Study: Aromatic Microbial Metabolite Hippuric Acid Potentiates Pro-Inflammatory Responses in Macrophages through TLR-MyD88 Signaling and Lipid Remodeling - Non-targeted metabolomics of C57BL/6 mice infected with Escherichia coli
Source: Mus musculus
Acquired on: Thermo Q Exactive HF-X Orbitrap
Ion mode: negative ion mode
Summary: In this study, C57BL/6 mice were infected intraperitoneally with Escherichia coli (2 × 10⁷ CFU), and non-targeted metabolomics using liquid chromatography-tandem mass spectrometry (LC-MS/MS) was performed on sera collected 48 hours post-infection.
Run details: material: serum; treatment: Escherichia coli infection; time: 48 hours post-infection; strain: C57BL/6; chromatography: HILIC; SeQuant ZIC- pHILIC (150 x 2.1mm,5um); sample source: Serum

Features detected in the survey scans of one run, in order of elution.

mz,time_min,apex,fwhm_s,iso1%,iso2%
115.004,3.21,2.0e5,28,-,-
138.020,3.23,2.8e6,22,-,-
91.022,3.23,2.4e6,8,-,-
87.045,3.23,1.7e6,12,-,-
180.067,3.23,3.3e5,17,-,-
172.958,3.23,2.1e5,19,-,-
105.056,3.23,2.0e5,35,-,-
112.986,3.25,3.4e6,40,-,-
227.129,3.25,2.5e5,16,-,-
137.987,3.27,2.4e5,29,-,-
146.082,3.29,3.3e5,15,-,-
75.014,3.29,2.6e5,16,-,-
166.022,3.29,2.4e5,11,-,-
178.087,3.29,2.0e5,11,-,-
201.058,3.31,1.7e6,3,-,-
356.030,3.31,4.8e5,9,-,-
269.140,3.31,2.7e5,12,-,-
103.023,3.31,2.3e5,11,-,-
215.073,3.33,3.0e6,10,8,-
103.038,3.33,1.5e6,9,-,-
117.019,3.33,7.1e5,16,-,-
214.077,3.33,6.6e5,11,-,-
394.093,3.33,5.9e5,9,-,-
227.067,3.33,4.4e5,10,-,-
103.047,3.33,3.6e5,11,-,-
106.981,3.33,2.3e5,6,-,-
377.106,3.33,2.3e5,10,-,-
188.000,3.33,2.0e5,13,-,-
440.141,3.33,1.8e5,8,-,-
221.030,3.34,9.2e5,15,-,-
385.129,3.34,5.5e5,8,-,-
388.056,3.34,3.0e5,7,-,-
255.029,3.34,2.9e5,11,-,-
167.017,3.34,2.8e5,11,-,-
102.736,3.34,2.7e5,10,-,-
149.045,3.34,2.5e5,11,-,-
79.957,3.34,2.2e5,8,-,-
207.103,3.34,2.0e5,94,-,-
175.072,3.36,1.4e6,15,-,-
167.015,3.36,2.2e5,10,-,-
